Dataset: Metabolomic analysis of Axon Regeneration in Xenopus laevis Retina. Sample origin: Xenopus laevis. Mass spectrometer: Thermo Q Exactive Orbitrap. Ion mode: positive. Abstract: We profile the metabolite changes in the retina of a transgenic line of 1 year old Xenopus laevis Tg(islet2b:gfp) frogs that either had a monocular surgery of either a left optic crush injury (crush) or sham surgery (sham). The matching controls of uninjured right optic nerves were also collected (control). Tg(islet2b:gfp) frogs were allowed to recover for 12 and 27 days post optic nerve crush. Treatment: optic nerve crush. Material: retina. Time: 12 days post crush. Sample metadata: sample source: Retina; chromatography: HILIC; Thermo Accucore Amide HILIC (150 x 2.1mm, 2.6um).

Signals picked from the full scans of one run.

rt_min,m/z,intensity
14.62,405.260,1.4e5
14.62,773.443,1.4e5
14.62,228.268,1.4e5
14.62,123.092,1.4e5
14.62,507.328,1.4e5
14.62,120.081,1.4e5
14.62,108.081,1.4e5
14.62,208.133,1.4e5
14.62,229.141,1.4e5
14.62,169.133,1.4e5
14.62,272.294,1.4e5
14.62,210.170,1.4e5
14.62,480.352,1.4e5
14.62,431.224,1.4e5
14.62,368.177,1.4e5
14.62,438.378,1.4e5
14.62,355.114,1.4e5
14.62,214.216,1.4e5
14.62,597.131,1.4e5
14.62,648.467,1.4e5
14.62,368.264,1.3e5
14.62,128.143,1.3e5
14.62,231.099,1.3e5
14.62,378.357,1.3e5
14.62,840.566,1.3e5
14.62,441.176,1.3e5
14.62,338.253,1.3e5
14.62,294.279,1.3e5
14.62,294.938,1.3e5
14.62,242.284,1.2e5
14.62,428.213,1.2e5
14.62,178.122,1.2e5
14.62,210.133,1.2e5
14.62,200.201,1.2e5
14.62,705.134,1.2e5
14.62,183.149,1.2e5
14.62,312.362,1.2e5
14.62,303.141,1.2e5
14.62,611.354,1.2e5
14.62,384.295,1.2e5
